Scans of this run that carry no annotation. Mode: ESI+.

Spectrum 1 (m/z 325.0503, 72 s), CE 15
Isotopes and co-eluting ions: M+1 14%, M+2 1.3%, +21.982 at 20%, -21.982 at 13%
307.9297  446 | 295.9756  406 | 272.1790  386 | 231.2583  346 | 225.8803  406 | 216.0556  465 | 201.0071  1000 | 186.9630  456 | 178.0506  653 | 164.9875  689 | 163.0873  495 | 162.0752  743 | 153.0847  406 | 139.0242  564 | 137.0156  356 | 120.9533  416 | 118.9234  386 | 115.0079  327

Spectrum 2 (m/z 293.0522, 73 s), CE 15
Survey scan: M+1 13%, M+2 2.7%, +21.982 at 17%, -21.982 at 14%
257.8947  714 | 247.0438  561 | 230.1417  417 | 220.0467  363 | 205.0916  385 | 202.9873  505 | 180.0868  758 | 167.9200  461 | 149.0918  517 | 149.0047  539 | 136.9315  583 | 136.0761  583 | 134.9751  890 | 128.9504  549 | 124.9931  670 | 119.0488  1000 | 118.9211  566 | 100.1106  505

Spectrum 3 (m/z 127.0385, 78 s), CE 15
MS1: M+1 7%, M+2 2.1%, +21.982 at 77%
127.0393  1000

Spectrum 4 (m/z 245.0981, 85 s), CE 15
245.0947  888 | 212.9220  474 | 196.8361  379 | 191.0441  253 | 188.1151  274 | 187.0892  326 | 184.0962  1000 | 183.0104  253 | 176.0093  273 | 160.0747  253 | 157.8920  242 | 156.1013  645 | 149.0729  400 | 137.1076  358 | 128.9622  347 | 125.0595  347 | 115.0525  316 | 112.9227  379

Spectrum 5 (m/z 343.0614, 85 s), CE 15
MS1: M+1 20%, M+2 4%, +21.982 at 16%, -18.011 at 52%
274.0063  600 | 268.9746  1000 | 256.1953  620 | 208.0762  1000 | 206.0293  740 | 203.0226  720 | 201.9923  840 | 190.9414  580 | 187.9538  640 | 168.1016  1000 | 167.9145  640 | 151.9217  720 | 150.9103  740 | 137.9959  620 | 136.9333  1000 | 125.9785  580 | 122.0600  880 | 108.0818  720

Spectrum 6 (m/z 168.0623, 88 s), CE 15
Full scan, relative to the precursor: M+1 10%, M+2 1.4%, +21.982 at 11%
140.1091  472 | 133.0764  1000 | 129.0103  417 | 124.0770  722 | 121.9329  472 | 109.0768  777

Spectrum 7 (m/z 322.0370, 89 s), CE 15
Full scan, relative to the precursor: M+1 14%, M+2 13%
322.0345  1000 | 304.0820  153 | 281.3311  306 | 280.0247  248 | 248.0505  327 | 235.0037  174 | 234.0214  285 | 214.9995  169 | 191.1209  148 | 189.9882  169 | 172.0737  153 | 167.9926  184 | 162.0190  217 | 140.9917  217 | 118.9209  143 | 117.9859  232 | 110.9750  232 | 103.9899  180

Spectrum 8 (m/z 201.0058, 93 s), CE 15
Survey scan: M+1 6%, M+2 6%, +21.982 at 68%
186.0920  155 | 184.0759  179 | 171.0960  254 | 166.0042  164 | 163.0496  209 | 154.0288  149 | 148.1621  194 | 144.8698  179 | 141.0514  149 | 134.9774  149 | 130.0641  1000 | 122.9406  142 | 118.9832  149 | 112.0063  209 | 110.0009  134 | 109.9814  254 | 109.0652  142 | 103.0519  381

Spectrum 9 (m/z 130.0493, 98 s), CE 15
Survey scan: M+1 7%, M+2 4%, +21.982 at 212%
112.9237  1000 | 104.0482  633

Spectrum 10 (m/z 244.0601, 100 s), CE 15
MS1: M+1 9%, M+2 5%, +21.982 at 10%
225.8680  509 | 199.1289  588 | 181.0981  557 | 172.0178  621 | 163.0871  538 | 161.0659  604 | 147.0238  461 | 142.0318  588 | 136.1112  748 | 136.0634  748 | 132.0651  573 | 125.0698  1000 | 122.0583  600 | 117.9955  461 | 116.0721  573 | 111.9696  475 | 111.9604  573 | 110.9731  684

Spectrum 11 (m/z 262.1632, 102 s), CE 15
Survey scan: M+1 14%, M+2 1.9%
247.0364  395 | 241.1124  605 | 221.9781  282 | 218.1517  452 | 218.1270  669 | 218.0211  242 | 185.0568  298 | 183.0310  1000 | 177.9807  298 | 175.0869  347 | 173.0832  274 | 152.0713  242 | 150.0576  258 | 147.9979  335 | 133.9835  322 | 131.0567  314 | 128.0243  290 | 118.0671  274

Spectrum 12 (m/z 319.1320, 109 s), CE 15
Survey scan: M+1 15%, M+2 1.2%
319.1288  1000 | 310.9870  214 | 303.1783  227 | 301.1205  355 | 284.8796  209 | 241.0542  241 | 232.0599  264 | 229.0889  214 | 228.0654  245 | 211.0857  293 | 198.0767  223 | 191.0834  350 | 188.9158  209 | 175.0885  296 | 148.9694  207 | 146.0609  372 | 123.0690  355 | 112.0205  209

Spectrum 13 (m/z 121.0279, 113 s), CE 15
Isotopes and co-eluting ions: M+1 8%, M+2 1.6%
121.0281  1000 | 111.0450  73

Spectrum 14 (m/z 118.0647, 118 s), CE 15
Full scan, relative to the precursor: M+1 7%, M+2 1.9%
106.0622  1000

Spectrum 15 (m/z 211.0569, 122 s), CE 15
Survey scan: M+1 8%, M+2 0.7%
211.0584  514 | 195.1563  557 | 193.0964  771 | 192.1024  628 | 186.9938  486 | 185.0822  571 | 181.0637  900 | 168.0450  1000 | 167.0731  872 | 167.0664  685 | 147.0439  586 | 136.1013  957 | 134.0647  529 | 131.0595  986 | 123.0436  943 | 122.0366  929 | 120.0442  529 | 106.0646  557

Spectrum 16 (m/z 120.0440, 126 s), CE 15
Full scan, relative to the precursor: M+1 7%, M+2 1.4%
105.0360  1000

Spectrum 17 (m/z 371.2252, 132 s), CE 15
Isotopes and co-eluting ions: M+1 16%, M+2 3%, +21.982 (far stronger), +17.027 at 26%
314.0686  124 | 309.1279  102 | 307.0733  114 | 239.1109  131 | 233.1714  117 | 203.0007  112 | 200.0778  119 | 198.0914  155 | 198.0535  157 | 197.1143  1000 | 196.9914  126 | 196.0426  105 | 163.0361  131 | 159.0113  121 | 136.0745  167 | 127.0773  119 | 109.9811  157 | 105.0735  169

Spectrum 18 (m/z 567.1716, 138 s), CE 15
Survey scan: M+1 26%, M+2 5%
466.2712  494 | 439.1674  1000 | 435.0203  483 | 391.2094  575 | 367.1324  448 | 363.0380  621 | 360.9503  494 | 297.0870  759 | 293.0892  563 | 283.0298  586 | 274.0461  460 | 258.1404  460 | 248.1463  689 | 239.0240  448 | 189.1005  483 | 174.0218  701 | 165.0146  621 | 116.0698  816

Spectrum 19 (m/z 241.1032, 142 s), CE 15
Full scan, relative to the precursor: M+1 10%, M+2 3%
195.1465  479 | 186.0947  658 | 181.9976  431 | 181.0564  421 | 178.0722  431 | 176.1037  485 | 167.0689  578 | 153.0439  798 | 152.0319  636 | 142.0812  555 | 142.0760  479 | 137.0634  1000 | 134.0619  485 | 131.0169  561 | 130.0635  475 | 129.9564  496 | 124.0188  485 | 111.0257  421

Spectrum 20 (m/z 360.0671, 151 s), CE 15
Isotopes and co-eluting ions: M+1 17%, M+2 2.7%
349.1368  862 | 323.0063  672 | 285.0965  811 | 272.1220  707 | 253.0965  793 | 224.1668  1000 | 222.0745  621 | 210.0645  793 | 204.9219  845 | 185.0766  963 | 185.0691  779 | 161.9763  621 | 159.0421  724 | 149.9836  862 | 138.9808  741 | 132.0808  707 | 121.0625  637 | 109.9913  741

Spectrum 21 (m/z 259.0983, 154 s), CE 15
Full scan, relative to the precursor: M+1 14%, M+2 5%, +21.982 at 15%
220.0677  531 | 195.0168  788 | 185.0578  515 | 181.0512  515 | 174.0849  531 | 173.0271  1000 | 172.0223  547 | 158.0712  644 | 154.0666  660 | 144.1031  756 | 143.0861  529 | 120.0440  933 | 119.0840  627 | 118.0426  579 | 117.0555  515 | 110.9742  611 | 110.0710  595 | 108.0427  547

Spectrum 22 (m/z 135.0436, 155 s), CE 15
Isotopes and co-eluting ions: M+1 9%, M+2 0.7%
135.0457  1000

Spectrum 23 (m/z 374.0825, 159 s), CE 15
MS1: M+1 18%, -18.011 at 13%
328.0755  404 | 305.0627  458 | 287.1742  458 | 257.0065  458 | 242.0908  468 | 228.0808  436 | 225.1577  415 | 211.0661  426 | 201.0950  873 | 200.0703  627 | 199.0871  532 | 179.1098  553 | 167.1031  521 | 146.0287  468 | 144.0809  415 | 133.1039  1000 | 131.0852  479 | 105.0700  564

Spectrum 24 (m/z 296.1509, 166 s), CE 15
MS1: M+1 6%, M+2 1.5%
235.1300  575 | 234.1457  589 | 220.0167  726 | 211.0986  575 | 199.0275  616 | 196.9288  562 | 195.0316  973 | 191.8611  575 | 173.0103  767 | 171.0268  575 | 165.0699  534 | 149.0267  685 | 144.0433  1000 | 139.0071  507 | 135.1162  575 | 129.0190  945 | 128.0384  589 | 119.9643  548

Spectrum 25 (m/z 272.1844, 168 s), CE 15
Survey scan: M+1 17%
252.2234  1000 | 228.9974  552 | 198.0777  655 | 195.0374  586 | 190.9447  604 | 190.0739  552 | 190.0186  552 | 172.0085  535 | 168.0513  569 | 157.9884  768 | 152.9734  621 | 151.0382  672 | 145.0031  569 | 144.9932  776 | 143.0693  741 | 141.9981  672 | 137.0241  535 | 106.0739  535

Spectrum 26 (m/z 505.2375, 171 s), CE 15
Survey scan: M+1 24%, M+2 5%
505.2368  1000 | 446.0633  123 | 354.0225  117 | 330.1281  159 | 322.9827  119 | 314.1347  109 | 313.1781  94 | 291.0899  142 | 273.0779  94 | 224.0126  193 | 209.9935  96 | 195.9711  117 | 191.9807  138 | 190.9804  368 | 190.9758  278 | 151.0767  136 | 144.9959  96 | 128.9866  92

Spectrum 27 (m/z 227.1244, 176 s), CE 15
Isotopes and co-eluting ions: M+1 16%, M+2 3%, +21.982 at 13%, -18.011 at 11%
225.0749  342 | 201.0927  428 | 198.0967  460 | 187.1606  434 | 187.0056  792 | 186.9976  340 | 185.9969  513 | 185.0452  631 | 184.9932  487 | 181.0786  342 | 156.0900  329 | 149.9038  579 | 143.1225  342 | 141.0654  382 | 132.9728  487 | 132.9028  500 | 128.0618  1000 | 106.9735  553

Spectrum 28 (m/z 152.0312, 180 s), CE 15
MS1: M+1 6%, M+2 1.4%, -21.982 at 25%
149.0384  375 | 123.0807  854 | 123.0536  625 | 113.9617  1000 | 107.0842  750

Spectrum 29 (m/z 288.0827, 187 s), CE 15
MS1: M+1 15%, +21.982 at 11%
228.9788  676 | 209.0993  485 | 206.0006  1000 | 189.0375  427 | 189.0207  647 | 187.0714  544 | 176.9630  721 | 176.1050  454 | 161.1010  956 | 147.0052  454 | 146.0581  559 | 141.0696  437 | 138.0543  529 | 138.0438  483 | 133.0223  471 | 125.0602  912 | 120.0127  632 | 103.9302  484

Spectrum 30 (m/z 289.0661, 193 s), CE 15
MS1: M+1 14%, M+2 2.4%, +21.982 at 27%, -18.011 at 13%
256.1498  453 | 249.1133  400 | 246.0652  693 | 235.9916  480 | 218.8981  440 | 213.1030  667 | 211.0030  520 | 203.0800  760 | 192.0337  840 | 187.0045  533 | 182.0278  773 | 172.9894  493 | 171.0115  413 | 167.9360  1000 | 167.0345  440 | 149.9752  613 | 115.0536  586 | 112.0762  547

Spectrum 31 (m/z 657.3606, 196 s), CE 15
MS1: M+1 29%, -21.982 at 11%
657.3539  1000 | 617.1100  171 | 562.6929  317 | 549.0787  175 | 513.1761  205 | 485.1271  194 | 483.0645  473 | 462.0986  185 | 405.1305  200 | 399.0759  151 | 341.0894  161 | 306.3464  161 | 302.0739  210 | 253.0391  283 | 245.9436  156 | 240.9869  171 | 240.9315  224 | 171.1005  156

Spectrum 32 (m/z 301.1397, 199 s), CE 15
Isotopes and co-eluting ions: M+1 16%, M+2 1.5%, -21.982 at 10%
243.0849  542 | 234.2583  367 | 227.8820  398 | 217.0224  428 | 202.0808  347 | 201.0686  602 | 196.0869  377 | 195.0291  354 | 188.0422  1000 | 173.0872  449 | 172.0860  408 | 163.1487  357 | 154.0652  449 | 143.0704  367 | 139.0599  367 | 134.0939  388 | 133.9910  521 | 133.0678  663

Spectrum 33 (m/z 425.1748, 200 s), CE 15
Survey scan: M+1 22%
378.0237  190 | 377.0284  259 | 325.0026  169 | 276.1776  241 | 275.7639  317 | 259.9309  177 | 252.0533  182 | 249.1464  1000 | 249.1158  418 | 248.1234  182 | 235.1691  225 | 223.9976  156 | 187.0368  220 | 181.0556  316 | 177.1272  364 | 175.1116  156 | 147.0828  177 | 107.0887  182

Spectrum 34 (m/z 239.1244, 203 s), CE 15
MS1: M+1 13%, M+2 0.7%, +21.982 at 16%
211.0262  397 | 191.9308  540 | 187.1341  377 | 187.0772  413 | 179.0797  476 | 167.9178  905 | 165.0209  381 | 164.1033  1000 | 159.1200  444 | 159.0693  413 | 153.0197  444 | 152.0641  428 | 151.9199  587 | 147.0593  413 | 134.1033  619 | 133.0324  476 | 124.0048  349 | 105.0007  746

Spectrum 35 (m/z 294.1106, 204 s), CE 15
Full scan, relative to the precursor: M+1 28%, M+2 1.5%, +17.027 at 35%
277.1701  687 | 233.0251  642 | 193.0520  866 | 190.0045  970 | 189.9918  612 | 176.9644  670 | 164.0110  597 | 162.9849  675 | 161.9742  911 | 161.0440  657 | 151.0069  1000 | 147.0470  612 | 145.0297  582 | 133.9798  701 | 130.0637  746 | 124.0051  582 | 107.0480  744 | 103.0516  597

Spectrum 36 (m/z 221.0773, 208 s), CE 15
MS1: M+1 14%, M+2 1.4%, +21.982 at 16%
178.0302  491 | 173.9968  927 | 170.0954  491 | 164.0469  345 | 159.0060  527 | 156.9733  491 | 138.9645  1000 | 137.0256  364 | 136.0536  655 | 134.0606  400 | 133.1042  655 | 130.9093  582 | 124.9914  854 | 121.9678  491 | 120.9526  818 | 118.0418  345 | 104.0518  618 | 103.0541  836

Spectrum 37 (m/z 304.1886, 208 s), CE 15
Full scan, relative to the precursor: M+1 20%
281.0970  470 | 262.1659  530 | 257.0261  398 | 249.0464  590 | 241.1340  446 | 230.1155  385 | 227.8800  650 | 227.1057  494 | 209.8735  550 | 209.1140  398 | 192.1096  458 | 165.0047  446 | 137.0594  1000 | 133.9813  374 | 123.1189  410 | 121.1009  385 | 120.0784  360 | 115.0524  349

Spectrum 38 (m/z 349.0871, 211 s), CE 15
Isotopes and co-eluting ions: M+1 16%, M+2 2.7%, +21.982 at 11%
333.1938  131 | 324.2151  199 | 288.0284  143 | 285.1848  120 | 248.1366  175 | 241.1168  124 | 222.0067  143 | 208.0739  124 | 207.8327  183 | 180.0619  167 | 171.0932  231 | 170.0596  1000 | 150.0389  112 | 137.0940  219 | 136.0636  131 | 135.0429  275 | 130.0760  227 | 115.0538  179

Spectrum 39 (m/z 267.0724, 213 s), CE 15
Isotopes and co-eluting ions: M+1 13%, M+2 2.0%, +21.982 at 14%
239.0454  35 | 208.0451  28 | 208.0072  25 | 198.9889  34 | 198.9296  30 | 198.7731  28 | 192.9919  25 | 185.0953  28 | 182.9512  25 | 171.0623  242 | 170.0592  1000 | 168.0691  28 | 150.9086  30 | 143.0655  53 | 142.0648  113 | 131.0524  24 | 115.0532  323 | 103.0524  34

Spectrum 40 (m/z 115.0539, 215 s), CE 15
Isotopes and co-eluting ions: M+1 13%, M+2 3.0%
115.0545  1000 | 107.3166  913

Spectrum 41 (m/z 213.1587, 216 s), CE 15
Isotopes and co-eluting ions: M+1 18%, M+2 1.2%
188.0502  617 | 175.9832  553 | 173.9832  426 | 159.1001  511 | 156.0451  1000 | 155.0692  468 | 155.0314  468 | 146.9410  1000 | 146.0707  426 | 145.9583  426 | 144.0079  511 | 142.0786  447 | 139.0572  553 | 135.9092  553 | 133.9818  596 | 121.0784  447 | 109.0723  511 | 108.0226  447

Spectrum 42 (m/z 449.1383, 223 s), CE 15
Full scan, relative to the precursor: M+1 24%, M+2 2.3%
449.1375  1000 | 399.7747  402 | 397.7497  458 | 395.6763  467 | 373.1565  402 | 367.4406  430 | 300.2885  411 | 297.2102  365 | 273.1057  560 | 273.0738  822 | 217.0366  495 | 208.7734  374 | 164.0424  411 | 163.9768  365 | 155.9918  467 | 147.9921  411 | 133.9759  364 | 121.0634  383

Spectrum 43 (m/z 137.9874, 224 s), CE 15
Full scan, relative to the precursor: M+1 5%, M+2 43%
119.0151  689 | 112.0774  1000 | 110.0652  619

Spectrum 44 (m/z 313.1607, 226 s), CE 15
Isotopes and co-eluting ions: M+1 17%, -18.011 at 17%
230.8794  532 | 219.9759  742 | 218.9934  484 | 210.0966  517 | 210.0894  480 | 209.8730  887 | 194.8739  726 | 193.0795  468 | 186.9866  484 | 183.0875  693 | 181.0671  454 | 179.9667  468 | 171.0293  871 | 163.0328  597 | 160.9905  516 | 144.0943  564 | 141.0668  1000 | 115.0540  984

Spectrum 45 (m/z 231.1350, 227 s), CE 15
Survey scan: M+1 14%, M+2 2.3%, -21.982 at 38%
212.0936  487 | 209.0455  355 | 206.8206  316 | 173.1027  540 | 172.8649  460 | 172.0593  303 | 168.9287  326 | 158.0706  1000 | 152.9089  303 | 149.0612  276 | 146.9736  303 | 132.9057  987 | 130.0635  276 | 128.8748  276 | 121.0985  671 | 119.0861  276 | 107.0436  382 | 105.0688  671

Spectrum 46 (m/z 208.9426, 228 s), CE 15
196.1313  182 | 195.9967  160 | 173.0950  273 | 167.9162  350 | 159.0475  217 | 151.9144  175 | 151.0375  322 | 150.9147  161 | 149.9058  343 | 143.0160  203 | 136.0226  377 | 133.9000  280 | 132.9048  1000 | 127.0552  182 | 126.0569  245 | 123.0132  168 | 121.0114  238 | 105.9587  174

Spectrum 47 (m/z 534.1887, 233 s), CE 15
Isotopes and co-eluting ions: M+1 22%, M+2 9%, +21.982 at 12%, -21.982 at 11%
495.1476  110 | 421.0294  113 | 409.9427  97 | 384.7512  152 | 359.7784  103 | 358.1591  1000 | 336.1336  123 | 318.0974  97 | 281.9864  119 | 281.0058  94 | 262.9312  113 | 176.9618  107 | 174.9916  97 | 166.0833  110 | 159.1163  123 | 151.8703  510 | 151.0418  100 | 124.0087  107

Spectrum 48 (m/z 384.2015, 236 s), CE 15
384.2044  1000 | 297.0069  203 | 265.8012  193 | 265.1049  234 | 261.9180  203 | 253.9770  255 | 240.0210  229 | 228.0336  234 | 226.9525  193 | 192.1336  271 | 177.0258  212 | 163.1167  203 | 157.1000  245 | 157.0173  214 | 151.1133  359 | 149.0958  320 | 138.9695  406 | 115.0537  292

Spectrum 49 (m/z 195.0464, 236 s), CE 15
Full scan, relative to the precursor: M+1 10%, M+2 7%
195.0464  571 | 173.0784  393 | 168.0919  643 | 165.1046  428 | 162.0687  696 | 155.9755  350 | 154.9383  661 | 150.0550  339 | 149.1061  679 | 147.9978  411 | 147.0281  482 | 136.0479  428 | 129.0708  375 | 129.0325  357 | 116.9711  447 | 114.9353  1000 | 113.9639  482 | 106.9531  375

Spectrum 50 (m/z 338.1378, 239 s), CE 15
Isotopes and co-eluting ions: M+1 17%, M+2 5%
303.0389  410 | 301.1055  372 | 279.0948  333 | 269.0786  333 | 260.0331  346 | 257.8437  410 | 242.0252  500 | 239.0738  449 | 238.1589  423 | 238.0557  333 | 194.9518  500 | 175.0803  436 | 170.8647  564 | 154.0641  705 | 153.0226  358 | 152.0049  513 | 151.9224  1000 | 147.9814  359

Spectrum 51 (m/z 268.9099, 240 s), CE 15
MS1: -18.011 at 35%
226.0720  265 | 203.0421  389 | 201.0566  265 | 185.0294  257 | 182.9327  407 | 166.9336  292 | 156.8617  292 | 153.0230  1000 | 149.9064  583 | 139.0186  265 | 135.0989  416 | 134.9769  248 | 132.0673  239 | 124.0238  283 | 121.1005  336 | 121.0964  268 | 118.0722  708 | 107.0496  301

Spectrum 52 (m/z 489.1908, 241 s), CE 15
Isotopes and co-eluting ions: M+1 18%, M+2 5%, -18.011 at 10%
486.3067  837 | 454.8911  907 | 390.0797  907 | 331.1384  744 | 310.9927  721 | 309.1530  651 | 276.1743  744 | 264.8318  651 | 262.9986  744 | 256.1076  930 | 251.0254  721 | 227.0607  721 | 175.1146  651 | 165.0231  930 | 161.0587  1000 | 126.0649  744 | 115.9662  975 | 113.0067  698

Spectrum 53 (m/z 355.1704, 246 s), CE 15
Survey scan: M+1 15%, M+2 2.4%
355.1704  1000 | 339.2691  28 | 280.9326  28 | 280.0802  24 | 258.9523  28 | 251.0697  33 | 249.0570  27 | 219.8205  24 | 204.9743  31 | 202.0863  53 | 195.9927  35 | 187.8958  33 | 184.0625  24 | 181.1318  27 | 173.8855  37 | 150.9505  24 | 147.0133  36 | 134.0938  25

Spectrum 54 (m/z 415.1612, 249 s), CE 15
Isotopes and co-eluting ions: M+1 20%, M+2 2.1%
388.1542  389 | 352.9959  422 | 294.7119  556 | 279.1168  411 | 278.1282  389 | 278.1165  508 | 266.1314  444 | 265.1252  844 | 263.1129  1000 | 249.1364  422 | 247.1167  422 | 237.1082  389 | 175.0973  656 | 162.0485  600 | 157.0068  722 | 137.0073  521 | 122.9898  478 | 107.0849  433

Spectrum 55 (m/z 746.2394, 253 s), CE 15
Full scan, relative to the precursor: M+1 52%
572.2438  120 | 571.2483  142 | 571.2353  153 | 561.1528  50 | 561.1406  65 | 403.0856  45 | 386.1487  65 | 385.1436  1000 | 385.1160  476 | 341.0898  173 | 301.1411  55 | 292.0760  53 | 226.0837  44 | 225.0783  71 | 209.1134  400 | 209.0812  89 | 191.0746  85 | 157.0051  48

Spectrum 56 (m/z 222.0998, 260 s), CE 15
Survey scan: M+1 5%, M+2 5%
211.0654  841 | 207.0345  342 | 191.9931  268 | 180.0773  244 | 180.0245  317 | 177.0526  488 | 167.0733  695 | 165.9193  244 | 153.0600  610 | 150.9147  378 | 149.9051  305 | 147.0117  329 | 140.9852  671 | 136.0047  268 | 120.9529  1000 | 114.8654  366 | 113.1056  256 | 107.0840  708

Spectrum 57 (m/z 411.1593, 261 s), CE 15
411.1639  974 | 411.1549  654 | 309.1185  494 | 302.0381  450 | 301.1362  1000 | 295.1838  712 | 273.0927  538 | 249.1328  697 | 239.1634  550 | 238.1401  436 | 237.0000  741 | 235.1659  538 | 234.1556  508 | 234.0618  494 | 208.0057  639 | 175.0725  596 | 163.0385  450 | 152.0157  596

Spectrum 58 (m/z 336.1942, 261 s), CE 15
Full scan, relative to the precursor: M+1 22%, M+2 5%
336.1971  946 | 312.0571  613 | 295.1924  532 | 259.0438  532 | 209.0803  484 | 197.9384  1000 | 192.1122  645 | 187.9432  452 | 176.0365  516 | 175.1145  823 | 173.9739  468 | 173.8729  629 | 172.1115  452 | 158.9758  500 | 157.0348  758 | 134.9770  532 | 131.0474  479 | 107.0503  467

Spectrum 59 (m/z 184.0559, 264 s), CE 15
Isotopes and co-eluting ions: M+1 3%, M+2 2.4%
165.0675  368 | 159.0822  179 | 156.0879  264 | 155.0869  264 | 154.0746  132 | 153.0617  151 | 152.0649  396 | 145.0872  141 | 145.0661  302 | 141.0715  1000 | 139.0521  170 | 129.0718  321 | 128.0632  830 | 126.9469  179 | 123.0277  189 | 120.0904  243 | 104.9553  208

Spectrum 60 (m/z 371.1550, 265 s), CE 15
371.1542  926 | 326.1252  106 | 306.0863  112 | 298.7239  112 | 280.8383  106 | 204.8890  109 | 200.0192  218 | 199.1205  162 | 195.1240  290 | 194.1228  1000 | 193.1210  410 | 177.0220  135 | 172.9980  102 | 154.0692  115 | 150.0664  125 | 145.0059  125 | 134.9897  109 | 134.0311  129

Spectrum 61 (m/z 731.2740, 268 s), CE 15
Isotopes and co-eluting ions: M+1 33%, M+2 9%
674.5286  596 | 585.9214  539 | 555.2225  692 | 554.2399  539 | 516.3694  596 | 490.4406  615 | 449.9595  635 | 430.9774  596 | 421.2537  865 | 394.8260  539 | 383.9041  481 | 349.0941  1000 | 334.9507  519 | 331.0597  635 | 329.9438  885 | 269.1049  727 | 244.9864  615 | 204.9515  846

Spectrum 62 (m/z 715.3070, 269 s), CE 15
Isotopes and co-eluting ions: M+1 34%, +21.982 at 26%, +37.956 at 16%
645.9683  409 | 626.8425  394 | 585.9182  394 | 575.0990  364 | 543.9692  409 | 518.8854  1000 | 506.9410  379 | 496.9581  455 | 484.2496  545 | 465.1763  409 | 454.7939  364 | 425.2983  727 | 405.0424  439 | 399.3997  530 | 361.9289  364 | 221.0450  530 | 204.9108  424 | 170.1153  364

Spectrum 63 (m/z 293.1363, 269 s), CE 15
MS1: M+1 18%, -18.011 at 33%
244.9899  582 | 235.8877  455 | 233.1133  400 | 207.0657  600 | 195.8314  563 | 195.1012  636 | 191.9180  636 | 188.8602  673 | 179.0045  473 | 177.0843  667 | 171.0829  727 | 160.0758  473 | 157.0309  400 | 155.0352  1000 | 143.0849  800 | 138.9842  418 | 120.9711  473 | 107.0842  545

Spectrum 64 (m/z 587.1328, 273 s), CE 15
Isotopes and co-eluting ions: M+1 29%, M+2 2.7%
549.0758  333 | 487.8585  333 | 486.8573  435 | 472.0981  333 | 467.7413  407 | 463.8996  472 | 412.1259  435 | 412.1055  519 | 411.1059  519 | 411.0984  629 | 411.0720  324 | 341.8205  435 | 315.6559  324 | 235.0565  1000 | 202.0118  380 | 159.0888  481 | 149.0579  398 | 105.0688  519

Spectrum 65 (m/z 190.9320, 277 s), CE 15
186.7966  412 | 182.0226  274 | 175.0826  451 | 171.0454  333 | 161.0936  431 | 149.1354  370 | 147.1164  1000 | 147.0079  329 | 144.0959  333 | 143.0859  386 | 135.0786  353 | 135.0437  666 | 133.1008  666 | 132.9005  412 | 127.0527  465 | 123.0798  647 | 123.0424  314 | 111.0407  274

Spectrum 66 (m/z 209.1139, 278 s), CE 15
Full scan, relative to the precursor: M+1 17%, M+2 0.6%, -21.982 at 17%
181.0612  262 | 179.0412  202 | 168.9333  192 | 168.9233  192 | 167.9184  798 | 166.9574  199 | 150.9854  201 | 150.9129  263 | 149.9068  364 | 139.0547  364 | 135.0705  313 | 134.1180  192 | 132.9019  1000 | 126.9474  374 | 126.0524  192 | 120.9535  485 | 109.0075  273 | 104.0475  222

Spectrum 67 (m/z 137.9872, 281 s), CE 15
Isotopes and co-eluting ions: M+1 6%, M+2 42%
125.0203  750 | 102.9854  1000

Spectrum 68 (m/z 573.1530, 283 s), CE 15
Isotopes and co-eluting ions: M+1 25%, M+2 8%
573.1542  49 | 491.1316  31 | 465.3765  24 | 399.1292  48 | 398.1266  206 | 397.1219  1000 | 379.1057  71 | 369.9505  30 | 365.9950  22 | 355.9982  24 | 355.9893  25 | 330.0200  30 | 325.1056  30 | 308.0087  30 | 300.1036  35 | 287.7263  31 | 179.9515  24 | 129.0708  30

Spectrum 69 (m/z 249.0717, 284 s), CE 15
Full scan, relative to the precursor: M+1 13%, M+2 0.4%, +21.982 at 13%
247.0283  80 | 203.0625  43 | 198.0965  43 | 178.9072  43 | 177.1259  92 | 172.8907  43 | 167.9153  262 | 166.8644  91 | 161.0608  49 | 151.9146  46 | 150.9144  242 | 149.9063  1000 | 147.1152  52 | 140.9138  60 | 134.1053  46 | 133.9042  75 | 132.9035  406 | 128.0574  53

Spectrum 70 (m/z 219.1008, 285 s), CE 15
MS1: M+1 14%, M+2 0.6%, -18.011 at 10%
219.0985  681 | 210.8693  442 | 201.0935  496 | 178.1322  611 | 177.2307  354 | 175.0705  1000 | 174.0680  504 | 165.0686  345 | 158.0724  521 | 152.0611  407 | 151.9198  335 | 151.0534  327 | 144.0545  327 | 136.9293  502 | 129.0677  652 | 119.0838  442 | 118.9230  376 | 115.0534  920

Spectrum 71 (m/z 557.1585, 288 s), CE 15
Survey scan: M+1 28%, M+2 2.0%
491.4076  110 | 384.1807  55 | 383.1811  120 | 382.1619  72 | 382.1274  313 | 381.1302  1000 | 374.0140  61 | 372.1834  63 | 366.1658  68 | 342.0332  58 | 341.0292  379 | 336.0883  57 | 323.0202  71 | 307.9961  60 | 255.0283  64 | 248.0340  56 | 244.8604  65 | 131.0061  82

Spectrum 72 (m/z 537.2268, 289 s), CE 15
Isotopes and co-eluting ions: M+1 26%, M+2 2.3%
537.2264  49 | 477.1784  66 | 427.6927  52 | 414.8103  31 | 363.2025  55 | 362.1978  198 | 361.1960  1000 | 345.1903  45 | 344.1859  72 | 343.1894  274 | 334.1048  46 | 285.0126  53 | 243.0919  44 | 196.0181  33 | 194.9578  32 | 174.0878  42 | 165.0905  51 | 110.9760  42

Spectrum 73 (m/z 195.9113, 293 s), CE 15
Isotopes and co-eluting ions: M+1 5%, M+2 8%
187.8476  312 | 167.0857  312 | 165.9960  312 | 138.9595  854 | 118.9196  1000 | 113.9651  312 | 113.9371  327 | 108.0522  500

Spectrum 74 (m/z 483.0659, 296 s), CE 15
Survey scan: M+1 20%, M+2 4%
483.0667  503 | 405.1190  19 | 405.1076  24 | 404.1137  198 | 403.1096  1000 | 390.0919  14 | 389.7700  13 | 389.0823  25 | 388.0873  205 | 357.0746  13 | 329.0450  13 | 292.1009  13 | 263.0788  27 | 237.0508  12 | 208.1037  16 | 197.1303  12 | 197.0188  14 | 168.9966  14

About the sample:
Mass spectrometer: Waters SYNAPT G2-S
